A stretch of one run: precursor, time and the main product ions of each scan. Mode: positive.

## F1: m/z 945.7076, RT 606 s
MAIN PEAKS (>25%)	195.0353, 599.5045, 600.5051, 622.4916
OTHER PEAKS (<25%)	621.4921, 623.5020, 624.5048, 646.5441, 674.5223, 928.7550

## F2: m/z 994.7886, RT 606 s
MAIN PEAKS (>25%)	800.6761
OTHER PEAKS (<25%)	217.0178, 649.5157, 799.6777, 977.7350

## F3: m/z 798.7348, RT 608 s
MAIN PEAKS (>25%)	798.7338
OTHER PEAKS (<25%)	498.4503, 523.4612, 524.4650, 525.4753, 526.4816, 527.4799, 551.4927, 552.4958, 553.5005

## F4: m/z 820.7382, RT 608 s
MAIN PEAKS (>25%)	521.4509, 547.4666, 549.4821, 575.4976, 577.5135, 603.5303, 820.7289
OTHER PEAKS (<25%)	523.4731, 551.0220, 803.7072

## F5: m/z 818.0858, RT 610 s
MAIN PEAKS (>25%)	184.0733, 519.4420, 547.4644, 549.4865, 575.5051
OTHER PEAKS (<25%)	185.0791, 521.4767, 545.4386, 545.4652, 563.4773

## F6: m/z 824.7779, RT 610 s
MAIN PEAKS (>25%)	523.4624, 524.4638, 525.4673, 549.4795, 550.4847, 551.4905, 552.4955, 553.4973, 578.5092, 579.5152

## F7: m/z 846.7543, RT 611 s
MAIN PEAKS (>25%)	547.4659, 549.4827, 573.4832, 575.4968, 601.5148, 603.5290, 829.7225, 846.7446
OTHER PEAKS (<25%)	311.2575, 339.2886

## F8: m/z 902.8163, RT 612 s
MAIN PEAKS (>25%)	902.8083
OTHER PEAKS (<25%)	83.0870, 100.1132, 184.0737, 603.5308, 899.8961

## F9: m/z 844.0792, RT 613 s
MAIN PEAKS (>25%)	184.0689, 509.4551, 521.4572, 523.4731, 537.4898, 545.4588, 547.4630, 549.4985, 573.4967, 575.5035

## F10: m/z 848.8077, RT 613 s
MAIN PEAKS (>25%)	547.4722, 548.4747, 549.4785, 550.4904, 551.4940, 575.4988, 576.5046, 577.5076
OTHER PEAKS (<25%)	574.4915, 605.5415

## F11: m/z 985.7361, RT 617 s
MAIN PEAKS (>25%)	195.0353, 985.7422
OTHER PEAKS (<25%)	116.9679, 640.5334, 903.7401, 927.7405

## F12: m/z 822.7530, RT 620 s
MAIN PEAKS (>25%)	523.4671, 549.4826, 551.4980, 577.5141, 822.7463
OTHER PEAKS (<25%)	239.2370, 521.4551, 551.0220, 805.7239, 820.1187

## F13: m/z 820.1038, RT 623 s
MAIN PEAKS (>25%)	521.4562, 547.4724, 549.4828, 551.4975, 575.5120
OTHER PEAKS (<25%)	265.1804, 519.4385, 565.5097, 577.4922, 577.5203

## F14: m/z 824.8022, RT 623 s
MAIN PEAKS (>25%)	524.4761, 525.4792, 549.4877, 550.4910, 551.4944, 552.5065, 553.5096, 578.5225, 579.5259
OTHER PEAKS (<25%)	523.4705

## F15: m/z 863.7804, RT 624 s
MAIN PEAKS (>25%)	564.5063, 863.7842
OTHER PEAKS (<25%)	59.0630, 563.5023, 575.5009, 576.5065, 591.5344, 592.5365, 603.5315, 604.5372

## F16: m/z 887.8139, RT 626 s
MAIN PEAKS (>25%)	563.5035, 564.5056, 577.5177, 578.5217, 587.5017, 588.5068, 614.5208, 869.8405, 870.7585
OTHER PEAKS (<25%)	602.5223

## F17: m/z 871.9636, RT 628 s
MAIN PEAKS (>25%)	537.4829, 549.4857, 551.4983, 563.4979, 565.5155, 577.5154, 591.5292
OTHER PEAKS (<25%)	239.2390, 535.4754, 605.5565

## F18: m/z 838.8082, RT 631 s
MAIN PEAKS (>25%)	538.4899, 539.4937, 551.4940, 552.5045, 553.5073, 564.5049, 565.5094, 567.5239, 578.5203, 579.5237

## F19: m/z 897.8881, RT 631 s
MAIN PEAKS (>25%)	563.5093, 575.5060, 589.5134, 591.5296, 601.5125, 603.5268, 615.5279, 617.5411
OTHER PEAKS (<25%)	577.5239, 629.5468

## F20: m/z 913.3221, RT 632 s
MAIN PEAKS (>25%)	577.5180, 589.5188, 590.5186, 603.5316, 604.5382, 613.5161, 614.5213, 913.3180
OTHER PEAKS (<25%)	895.7701, 896.7780

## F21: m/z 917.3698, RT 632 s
MAIN PEAKS (>25%)	612.8845, 613.8898
OTHER PEAKS (<25%)	59.0632, 603.5223, 604.5359, 611.8760, 614.8922, 616.5323, 617.5427, 618.5422

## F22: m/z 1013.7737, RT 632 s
MAIN PEAKS (>25%)	195.0359, 931.7734, 1013.7700
OTHER PEAKS (<25%)	116.9669, 632.6284, 855.7358, 906.7698, 914.8761, 914.9095, 955.7609

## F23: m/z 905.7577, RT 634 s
MAIN PEAKS (>25%)	905.7621
OTHER PEAKS (<25%)	599.5029, 603.5333, 604.5361, 605.5394, 606.5436, 623.4911, 649.5184, 888.8022, 888.8745

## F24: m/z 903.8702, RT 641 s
MAIN PEAKS (>25%)	578.5198, 603.5295, 604.5329, 630.5521, 886.7892
OTHER PEAKS (<25%)	577.5173, 605.5562, 606.5445, 629.5492, 632.5680

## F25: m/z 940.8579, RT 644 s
MAIN PEAKS (>25%)	577.5175, 591.5325, 603.5329, 617.5495, 631.5645, 641.5500, 923.8028
OTHER PEAKS (<25%)	615.5344, 627.5331, 667.5651

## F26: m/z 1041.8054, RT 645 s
MAIN PEAKS (>25%)	195.0360, 1041.8016
OTHER PEAKS (<25%)	116.9685, 959.7993

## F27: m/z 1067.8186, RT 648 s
MAIN PEAKS (>25%)	195.0356, 1067.8167
OTHER PEAKS (<25%)	116.9688, 670.5972, 884.7465, 909.7917, 985.8098

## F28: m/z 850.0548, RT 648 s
MAIN PEAKS (>25%)	549.4875, 550.4906, 575.5052, 576.5049, 577.5175, 578.5226
OTHER PEAKS (<25%)	551.5080, 552.5165, 603.5308, 604.5375

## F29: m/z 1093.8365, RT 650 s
MAIN PEAKS (>25%)	195.0361, 899.7317, 935.7842, 1093.8218
OTHER PEAKS (<25%)	879.8071, 899.8054, 935.8102, 998.7793, 1028.8173, 1058.8892

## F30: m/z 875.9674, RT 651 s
MAIN PEAKS (>25%)	575.5026, 576.5050, 604.5350
OTHER PEAKS (<25%)	552.5032, 577.5185, 578.5189, 602.5183, 603.5344, 858.7611, 873.0082

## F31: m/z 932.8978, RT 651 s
MAIN PEAKS (>25%)	603.5332, 604.5364, 605.5394, 631.5635, 632.5669, 633.5701
OTHER PEAKS (<25%)	607.5555, 659.5892, 661.6011, 915.8261

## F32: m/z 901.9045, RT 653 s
MAIN PEAKS (>25%)	578.5202, 601.5214, 602.5204, 603.5327, 604.5375, 884.7784
OTHER PEAKS (<25%)	576.5063, 577.5179, 628.5302, 630.5530

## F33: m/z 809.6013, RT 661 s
MAIN PEAKS (>25%)	369.3517, 749.5767
OTHER PEAKS (<25%)	184.0725, 321.2133, 381.2341, 535.4805, 536.4709, 626.5067, 750.5742, 767.5949

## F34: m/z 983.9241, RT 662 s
MAIN PEAKS (>25%)	605.5484, 606.5521, 659.5965, 660.6000, 682.5840, 683.5960, 684.5999, 966.8550
OTHER PEAKS (<25%)	632.5677, 656.5676

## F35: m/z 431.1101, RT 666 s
MAIN PEAKS (>25%)	195.0362, 237.0831
OTHER PEAKS (<25%)	116.9691, 134.9792, 431.1108

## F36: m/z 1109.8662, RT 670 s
MAIN PEAKS (>25%)	195.0364, 1109.8647
OTHER PEAKS (<25%)	116.9688, 951.8456

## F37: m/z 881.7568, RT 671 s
MAIN PEAKS (>25%)	881.7563
OTHER PEAKS (<25%)	551.5042, 552.5043, 577.5165, 579.5327, 580.5358, 581.5399, 599.4969, 607.5598, 608.5681

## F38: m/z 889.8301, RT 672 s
MAIN PEAKS (>25%)	575.5018, 576.5035, 590.5201, 603.5336, 604.5358
OTHER PEAKS (<25%)	578.5184, 589.5156, 592.6744, 606.5508, 632.5684

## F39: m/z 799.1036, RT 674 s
MAIN PEAKS (>25%)	217.0183, 369.3525, 411.0474, 605.0726
OTHER PEAKS (<25%)	393.0350, 587.0627, 781.6871, 799.0983

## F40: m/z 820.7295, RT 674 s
MAIN PEAKS (>25%)	549.4869, 820.7343
OTHER PEAKS (<25%)	521.4560, 523.4737, 547.4705, 575.4999, 577.5197, 592.6761, 762.5930, 803.7118

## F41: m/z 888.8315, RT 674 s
MAIN PEAKS (>25%)	575.5027, 589.5163, 592.6776, 603.5344
OTHER PEAKS (<25%)	547.4693, 577.5216, 591.5256, 601.5198, 615.5372, 631.5677

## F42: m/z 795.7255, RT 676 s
MAIN PEAKS (>25%)	524.4768, 549.4874, 550.4891, 795.7287
OTHER PEAKS (<25%)	495.4322, 496.4399, 521.4536, 522.4647, 523.4816, 578.5184

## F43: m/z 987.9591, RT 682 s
MAIN PEAKS (>25%)	575.5018, 576.5056, 603.5326, 604.5358, 687.6252, 688.6275, 716.6603, 970.8848
OTHER PEAKS (<25%)	714.6453, 715.6580

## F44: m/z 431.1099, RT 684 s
MAIN PEAKS (>25%)	195.0363, 237.0842
OTHER PEAKS (<25%)	116.9684, 134.9784, 431.1136

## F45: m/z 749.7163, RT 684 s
MAIN PEAKS (>25%)	369.3524, 370.3559
OTHER PEAKS (<25%)	147.1170, 161.1327, 243.2121, 732.6732

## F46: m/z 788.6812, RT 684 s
MAIN PEAKS (>25%)	184.0737, 356.3883, 594.6654
OTHER PEAKS (<25%)	195.0359, 369.3554, 370.3605, 593.6729, 786.0793, 786.1525

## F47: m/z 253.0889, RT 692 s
MAIN PEAKS (>25%)	59.0635, 116.9690, 195.0368
OTHER PEAKS (<25%)	88.9375, 114.9530, 134.9796, 152.9896, 193.0053, 253.0893

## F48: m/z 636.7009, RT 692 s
MAIN PEAKS (>25%)	272.2940, 620.7019, 636.6986
OTHER PEAKS (<25%)	300.3249, 310.3442, 338.3815, 339.3897, 340.4018, 356.3856, 618.6956

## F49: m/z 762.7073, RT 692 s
MAIN PEAKS (>25%)	184.0742, 369.3507, 383.3670, 762.7071
OTHER PEAKS (<25%)	175.1489, 185.0779, 301.2930, 313.2928, 381.3482, 745.6841

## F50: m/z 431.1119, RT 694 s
MAIN PEAKS (>25%)	195.0358, 237.0830
OTHER PEAKS (<25%)	116.9683, 134.9778, 431.1118

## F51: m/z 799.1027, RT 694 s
MAIN PEAKS (>25%)	217.0180, 411.0465, 605.0740
OTHER PEAKS (<25%)	393.0344, 587.0580, 799.1027

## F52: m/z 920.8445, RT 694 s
MAIN PEAKS (>25%)	621.5589, 649.5891, 920.8417
OTHER PEAKS (<25%)	367.3362, 623.5732, 647.5837

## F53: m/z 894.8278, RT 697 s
MAIN PEAKS (>25%)	595.5434, 621.5553, 623.5711, 649.5891, 894.8163
OTHER PEAKS (<25%)	367.3316, 369.3502, 579.5240, 593.5434, 620.7028

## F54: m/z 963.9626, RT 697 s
MAIN PEAKS (>25%)	549.4861, 550.4895, 577.5167, 578.5199, 663.6254, 664.6276, 689.6411, 690.6431, 692.6596
OTHER PEAKS (<25%)	662.6136

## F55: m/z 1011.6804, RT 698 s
MAIN PEAKS (>25%)	575.5005, 577.5165, 603.5277, 620.7039, 621.7077, 687.6292, 689.6351, 715.6531, 717.6724, 988.9173

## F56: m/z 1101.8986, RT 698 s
MAIN PEAKS (>25%)	1019.8896, 1101.8931
OTHER PEAKS (<25%)	907.7657, 994.8708

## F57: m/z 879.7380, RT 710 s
MAIN PEAKS (>25%)	879.7444
OTHER PEAKS (<25%)	577.5168, 578.5207, 579.5297, 580.5321, 597.4824, 604.5334, 605.5452, 606.5490, 819.6510

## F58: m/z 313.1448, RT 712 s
MAIN PEAKS (>25%)	91.0553, 149.0226, 205.0860
OTHER PEAKS (<25%)	59.0608, 105.0290, 217.0102, 226.9854, 284.1009, 295.0846, 296.1997

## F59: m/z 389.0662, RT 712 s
MAIN PEAKS (>25%)	116.9685, 195.0366
OTHER PEAKS (<25%)	134.9786, 152.9886, 371.0531, 389.0653

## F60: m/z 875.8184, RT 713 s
MAIN PEAKS (>25%)	575.5020, 576.5050, 604.5367
OTHER PEAKS (<25%)	577.5219, 578.5202, 601.5144, 602.5205, 603.5341, 858.7603, 872.9559

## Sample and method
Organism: Homo sapiens
Method: positive mode QTOF
Material: cultured liver cells
Strain: HepG2
Title: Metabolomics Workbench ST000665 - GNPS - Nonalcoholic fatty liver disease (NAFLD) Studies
